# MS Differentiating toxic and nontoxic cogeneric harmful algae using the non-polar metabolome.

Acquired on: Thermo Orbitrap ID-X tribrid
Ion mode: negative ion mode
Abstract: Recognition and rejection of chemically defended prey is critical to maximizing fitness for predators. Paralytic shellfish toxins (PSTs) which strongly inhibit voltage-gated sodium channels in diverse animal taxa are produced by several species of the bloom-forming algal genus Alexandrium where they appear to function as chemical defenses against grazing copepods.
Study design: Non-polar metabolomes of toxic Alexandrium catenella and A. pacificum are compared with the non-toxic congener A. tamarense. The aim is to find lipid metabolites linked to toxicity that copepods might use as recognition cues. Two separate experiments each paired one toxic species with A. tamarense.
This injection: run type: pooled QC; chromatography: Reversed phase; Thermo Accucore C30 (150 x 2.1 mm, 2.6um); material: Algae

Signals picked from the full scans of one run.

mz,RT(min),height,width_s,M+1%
1311.808,1.98,1.2e5,3,-
524.369,1.98,1.2e5,11,-
509.290,1.99,7.9e5,5,27
602.352,1.99,6.9e5,6,37
541.376,1.99,3.5e5,25,-
429.286,1.99,3.4e5,5,30
823.443,1.99,2.3e5,6,-
667.443,1.99,2.1e5,7,-
716.393,1.99,1.6e5,9,106
683.437,1.99,1.6e5,22,-
421.260,1.99,1.6e5,5,-
544.290,1.99,1.3e5,3,-
271.228,2.00,4.8e5,10,22
1513.100,2.00,4.3e5,4,91
699.381,2.00,3.2e5,6,49
1091.719,2.00,1.7e5,4,67
630.351,2.00,1.7e5,5,-
648.344,2.00,1.7e5,6,-
685.453,2.00,1.6e5,16,-
771.396,2.00,1.3e5,6,-
612.419,2.00,1.2e5,25,-
369.243,2.01,5.1e5,3,34
511.365,2.01,4.7e5,25,-
476.302,2.01,3.8e5,4,40
1654.089,2.01,2.0e5,4,115
381.231,2.02,4.6e5,5,22
720.400,2.02,2.9e5,6,33
1796.082,2.02,2.5e5,2,42
1305.711,2.02,1.4e5,4,104
1551.899,2.02,1.2e5,3,-
626.435,2.02,1.2e5,10,-
579.390,2.03,1.6e5,25,-
629.348,2.04,3.5e5,6,-
333.220,2.04,3.2e5,6,-
507.370,2.04,2.7e5,16,-
468.342,2.04,1.7e5,15,-
425.252,2.04,1.7e5,3,-
450.359,2.04,1.5e5,4,-
692.459,2.04,1.4e5,4,-
669.422,2.04,1.2e5,33,-
497.386,2.05,8.0e5,17,-
618.385,2.05,3.7e5,8,32
285.244,2.05,2.5e5,4,-
689.247,2.05,1.5e5,3,-
437.023,2.05,1.3e5,3,-
1007.522,2.06,3.1e5,10,-
613.432,2.06,2.6e5,20,46
373.010,2.06,1.6e5,23,-
241.011,2.06,1.2e5,40,-
467.338,2.07,5.3e5,38,-
789.331,2.07,5.2e5,3,37
499.365,2.07,4.9e5,12,-
407.317,2.07,4.9e5,6,29
440.347,2.07,3.8e5,15,-
646.417,2.07,1.4e5,8,-
386.197,2.07,1.3e5,3,-
863.483,2.07,1.3e5,9,-
481.354,2.08,5.8e5,26,38
425.258,2.08,5.7e5,3,31
383.328,2.08,4.3e5,4,-
734.186,2.08,2.9e5,4,-
661.485,2.08,2.2e5,2,-
773.414,2.08,1.6e5,7,68
401.254,2.08,1.5e5,4,-
761.412,2.08,1.3e5,3,-
423.007,2.08,1.2e5,46,-
375.127,2.08,4.6e5,3,-
275.202,2.08,2.4e5,3,-
756.491,2.08,2.3e5,4,40
1269.530,2.08,1.9e5,5,-
562.359,2.08,1.8e5,4,-
669.367,2.08,1.3e5,3,-
865.463,2.08,1.3e5,6,-
888.484,2.08,1.2e5,3,-
469.285,2.09,4.1e5,4,-
538.316,2.09,4.0e5,4,-
670.417,2.09,3.6e5,4,63
665.325,2.09,2.5e5,5,52
341.306,2.09,2.1e5,7,-
493.354,2.09,2.0e5,15,-
200.859,2.09,1.6e5,9,-
699.194,2.10,7.8e5,5,53
611.469,2.10,7.7e5,3,36
401.164,2.10,5.4e5,3,-
790.511,2.10,4.4e5,4,47
859.450,2.10,4.1e5,7,63
497.259,2.10,2.1e5,3,-
607.421,2.10,1.8e5,18,-
489.336,2.10,1.4e5,5,-
713.331,2.10,1.2e5,3,-
465.359,2.11,6.5e5,17,-
489.278,2.11,5.4e5,3,-
439.286,2.11,4.0e5,6,-
381.247,2.11,3.7e5,7,33
497.328,2.11,3.7e5,3,-
156.981,2.11,3.5e5,5,-
875.560,2.11,3.4e5,3,46
611.416,2.11,3.2e5,24,-
513.311,2.11,3.0e5,3,-
513.381,2.11,2.9e5,12,-
637.432,2.11,2.5e5,17,-
501.287,2.11,2.4e5,3,-
987.515,2.11,2.3e5,4,63
554.414,2.11,2.1e5,20,-
557.336,2.11,1.9e5,3,-
531.319,2.11,1.9e5,3,-
841.439,2.11,1.8e5,4,-
401.235,2.11,1.8e5,4,-
355.019,2.11,1.6e5,24,-
405.017,2.11,1.5e5,13,-
291.008,2.11,1.5e5,12,-
723.469,2.11,1.4e5,10,-
367.231,2.11,1.4e5,9,-
613.341,2.11,1.3e5,3,-
644.401,2.11,1.3e5,5,-
423.291,2.12,5.1e5,6,34
569.405,2.12,4.7e5,15,42
583.421,2.12,4.3e5,23,-
391.252,2.12,3.4e5,3,-
377.236,2.12,3.3e5,3,-
791.426,2.12,3.2e5,4,50
551.397,2.12,3.0e5,18,49
623.416,2.12,3.0e5,3,-
599.416,2.12,2.4e5,6,-
695.474,2.12,2.1e5,10,-
496.373,2.12,2.0e5,17,-
489.261,2.12,1.9e5,3,-
559.376,2.12,1.6e5,3,-
563.395,2.12,1.6e5,3,-
455.317,2.12,1.5e5,2,-
797.542,2.12,1.2e5,9,-
879.478,2.13,6.6e5,6,49
662.346,2.13,5.5e5,5,38
854.542,2.13,5.5e5,4,62
555.390,2.13,3.8e5,23,-
567.390,2.13,3.4e5,22,-
710.505,2.13,3.0e5,3,-
641.463,2.13,2.7e5,6,-
585.437,2.13,2.2e5,12,-
719.140,2.13,2.2e5,2,-
669.458,2.13,2.2e5,22,-
641.427,2.13,2.1e5,17,-
670.461,2.13,1.7e5,5,-
697.453,2.13,1.7e5,13,-
528.400,2.13,1.7e5,8,-
341.212,2.13,1.6e5,3,-
671.473,2.13,1.6e5,5,-
500.368,2.13,1.4e5,12,-
875.444,2.13,1.3e5,5,-
598.404,2.13,1.2e5,22,-
509.386,2.14,8.1e5,15,33
413.364,2.14,3.9e5,6,41
719.257,2.14,3.8e5,3,-
471.370,2.14,3.6e5,8,40
537.381,2.14,3.3e5,10,-
475.268,2.14,3.1e5,6,-
401.270,2.14,3.1e5,3,-
485.349,2.14,3.0e5,7,-
761.425,2.14,2.9e5,3,-
669.184,2.14,2.5e5,4,-
681.458,2.14,2.5e5,12,-
651.448,2.14,2.4e5,13,-
987.496,2.14,2.2e5,3,82
693.458,2.14,1.6e5,5,-
654.467,2.14,1.5e5,19,-
809.542,2.14,1.2e5,7,-
525.381,2.15,7.8e5,16,29
495.370,2.15,6.9e5,14,-
597.437,2.15,5.6e5,25,41
485.385,2.15,5.4e5,7,34
523.305,2.15,5.3e5,4,34
845.471,2.15,4.7e5,8,-
353.306,2.15,4.6e5,5,34
595.421,2.15,4.5e5,21,43
421.333,2.15,4.2e5,4,-
565.410,2.15,3.9e5,21,47
639.447,2.15,3.8e5,22,44
421.275,2.15,2.9e5,4,-
501.267,2.15,2.8e5,4,-
399.348,2.15,2.7e5,8,-
429.286,2.15,2.4e5,4,-
521.386,2.15,2.4e5,22,-
466.362,2.15,2.3e5,5,-
665.463,2.15,2.2e5,17,-
653.427,2.15,2.1e5,19,-
570.445,2.15,2.0e5,7,-
863.447,2.15,1.9e5,2,-
703.388,2.15,1.8e5,3,-
725.485,2.15,1.8e5,17,-
723.417,2.15,1.8e5,3,-
571.421,2.15,1.7e5,9,-
584.424,2.15,1.6e5,18,-
729.404,2.15,1.4e5,3,-
699.412,2.15,1.3e5,9,-
695.437,2.15,1.3e5,4,-
852.477,2.15,1.2e5,8,-
720.352,2.16,6.0e5,3,39
581.405,2.16,4.8e5,15,38
590.346,2.16,3.9e5,3,-
1305.710,2.16,3.6e5,3,89
788.496,2.16,3.4e5,3,43
625.432,2.16,3.3e5,19,52
753.410,2.16,2.7e5,4,-
866.510,2.16,2.4e5,10,-
966.541,2.16,2.2e5,7,-
621.437,2.16,2.2e5,8,-
683.474,2.16,2.1e5,7,-
535.402,2.16,2.1e5,11,46
854.491,2.16,2.0e5,2,-
755.419,2.16,2.0e5,4,-
593.406,2.16,1.9e5,9,-
580.430,2.16,1.8e5,6,-
335.226,2.16,1.5e5,4,-
727.500,2.16,1.5e5,13,-
686.448,2.16,1.4e5,3,-
577.410,2.16,1.2e5,14,-
682.498,2.16,1.2e5,7,-
170.833,2.17,6.6e5,4,-
395.263,2.17,3.9e5,3,-
355.321,2.17,2.9e5,4,-
172.832,2.17,2.4e5,3,-
655.442,2.17,2.4e5,16,62
877.461,2.17,2.3e5,7,55
480.378,2.17,2.0e5,8,-
174.829,2.17,1.9e5,2,-
557.405,2.17,1.8e5,16,-
505.354,2.17,1.7e5,3,-
903.440,2.17,1.5e5,3,-
426.367,2.17,1.4e5,10,-
640.487,2.17,1.3e5,5,-
699.505,2.17,1.2e5,4,-
271.228,2.18,7.9e5,4,-
168.836,2.18,4.3e5,4,-
172.830,2.18,3.9e5,4,-
499.401,2.18,3.0e5,9,-
564.345,2.18,2.4e5,4,-
711.469,2.18,1.8e5,19,-
862.532,2.18,1.6e5,8,-
1075.510,2.18,1.5e5,6,-
705.404,2.18,1.2e5,4,-
367.264,2.19,4.1e5,4,-
967.545,2.19,1.4e5,9,-
961.517,2.19,7.3e5,5,51
755.426,2.19,4.3e5,4,-
701.427,2.19,3.8e5,3,46
439.274,2.19,3.8e5,3,-
503.315,2.19,2.5e5,4,-
1726.067,2.19,2.3e5,2,88
401.143,2.19,2.0e5,3,-
459.312,2.19,1.6e5,4,-
674.412,2.19,1.6e5,3,-
1665.958,2.19,1.5e5,14,-
997.494,2.19,1.5e5,3,-
497.295,2.19,1.2e5,4,-
489.278,2.20,5.2e5,4,-
301.217,2.20,4.8e5,3,-
725.377,2.20,4.7e5,4,67
425.364,2.20,4.2e5,11,-
848.553,2.20,2.4e5,4,45
767.426,2.20,2.1e5,4,-
369.207,2.20,1.8e5,3,-
562.323,2.20,1.7e5,4,-
521.361,2.20,1.4e5,3,-
491.375,2.20,1.4e5,3,-
487.320,2.21,2.8e5,6,-
413.339,2.21,2.3e5,4,-
667.402,2.21,1.7e5,3,-
659.395,2.21,1.6e5,3,-
373.010,2.21,1.6e5,12,-
803.426,2.22,7.8e5,3,45
881.449,2.22,3.7e5,4,42
427.379,2.22,1.8e5,8,-
855.478,2.22,1.6e5,3,-
703.338,2.22,1.6e5,3,-
818.543,2.23,4.4e5,3,51
563.343,2.23,4.2e5,4,-
404.302,2.23,3.0e5,2,-
383.259,2.23,3.0e5,2,-
708.888,2.23,2.9e5,4,-
1756.115,2.23,2.4e5,5,91
483.300,2.23,2.2e5,3,-
853.478,2.23,2.1e5,3,-
490.282,2.23,2.1e5,5,-
893.494,2.23,1.7e5,13,-
457.318,2.23,1.4e5,4,-
429.265,2.23,1.3e5,2,-
520.387,2.23,1.2e5,3,-
344.080,2.23,1.2e5,3,-
711.231,2.24,5.9e5,4,64
493.358,2.24,3.8e5,2,-
365.236,2.24,3.5e5,3,-
552.332,2.24,3.5e5,4,-
748.431,2.24,3.0e5,4,-
699.195,2.24,2.7e5,4,-
926.600,2.24,2.3e5,5,64
653.372,2.24,1.4e5,8,-
906.559,2.24,1.2e5,10,-
782.470,2.25,3.4e5,2,41
277.218,2.25,3.3e5,3,-
797.449,2.25,3.2e5,7,64
833.425,2.25,3.1e5,4,45
829.465,2.25,3.0e5,4,-
658.372,2.25,2.7e5,4,-
727.226,2.25,2.2e5,3,-
797.473,2.25,2.0e5,4,-
1710.108,2.25,1.8e5,4,109
974.586,2.25,1.7e5,2,-
685.398,2.25,1.5e5,6,-
503.352,2.25,1.4e5,7,-
627.356,2.25,1.3e5,7,-
291.008,2.25,1.2e5,9,-
720.490,2.26,6.3e5,3,42
882.574,2.26,6.3e5,4,66
1033.538,2.26,4.2e5,7,56
1025.489,2.26,3.1e5,8,-
723.417,2.26,3.1e5,6,-
239.060,2.26,2.9e5,3,-
494.394,2.26,2.5e5,9,-
627.447,2.26,2.2e5,23,-
581.140,2.26,2.1e5,3,-
641.406,2.26,1.9e5,3,-
482.349,2.26,1.8e5,3,-
779.438,2.26,1.5e5,8,-
915.514,2.26,1.5e5,3,-
713.485,2.26,1.4e5,5,-
435.348,2.26,1.4e5,4,-
741.516,2.26,1.4e5,9,-
367.321,2.26,1.3e5,5,-
610.476,2.26,1.2e5,8,-
544.296,2.27,4.2e5,4,-
478.391,2.27,1.7e5,2,-
911.442,2.27,1.7e5,4,-
713.390,2.27,1.3e5,6,-
667.409,2.28,5.5e5,4,80
629.322,2.28,3.4e5,4,-
1335.828,2.28,2.6e5,3,65
384.312,2.28,2.5e5,3,-
655.478,2.28,2.5e5,7,-
285.244,2.28,1.7e5,9,-
763.441,2.28,1.6e5,3,-
422.286,2.28,1.4e5,3,-
547.332,2.28,1.3e5,2,-
325.275,2.28,1.3e5,8,-
420.289,2.29,3.1e5,4,-
299.099,2.29,2.2e5,17,-
293.176,2.29,1.9e5,27,-
622.417,2.29,1.5e5,2,-
556.429,2.29,1.5e5,23,-
752.447,2.29,1.2e5,6,-
816.527,2.30,3.6e5,3,57
907.510,2.30,2.5e5,12,63
409.263,2.30,2.4e5,3,-
1465.970,2.30,1.6e5,10,-
596.380,2.30,1.5e5,3,-
655.388,2.30,1.4e5,4,-
596.424,2.30,1.4e5,2,-
817.430,2.30,1.3e5,5,-
379.234,2.31,3.1e5,3,-
729.491,2.31,2.8e5,3,-
761.461,2.31,2.5e5,4,-
471.333,2.31,2.3e5,4,-
502.376,2.31,1.9e5,4,-
835.441,2.31,1.9e5,6,75
630.383,2.31,1.8e5,3,-
736.432,2.31,1.8e5,3,-
765.552,2.31,1.7e5,20,-
1026.492,2.31,1.7e5,7,-
1722.005,2.31,1.6e5,3,141
781.454,2.31,1.4e5,4,-
625.341,2.31,1.3e5,9,-
807.451,2.31,7.1e5,4,-
447.297,2.31,5.6e5,3,27
541.412,2.31,5.1e5,6,46
449.364,2.31,5.1e5,4,30
989.549,2.31,4.7e5,6,65
365.248,2.31,4.7e5,3,-
643.421,2.31,3.7e5,4,42
655.338,2.31,3.4e5,3,48
343.285,2.31,3.2e5,7,-
437.258,2.31,3.0e5,3,-
173.435,2.31,2.8e5,13,-
799.464,2.31,2.7e5,6,49
751.443,2.31,2.4e5,9,-
438.367,2.31,2.3e5,9,-
599.453,2.31,2.1e5,22,-
449.312,2.31,2.0e5,4,-
893.583,2.31,1.8e5,6,-
887.483,2.31,1.8e5,10,-
839.564,2.31,1.6e5,3,-
1565.963,2.31,1.5e5,26,-
899.461,2.31,1.4e5,4,-
835.488,2.31,1.4e5,4,-
425.306,2.32,7.7e5,3,39
1437.896,2.32,6.8e5,3,98
1454.923,2.32,5.8e5,3,92
591.357,2.32,5.6e5,3,-
231.932,2.32,4.6e5,4,-
877.499,2.32,3.9e5,3,40
172.830,2.32,3.1e5,4,-
757.436,2.32,2.5e5,11,-
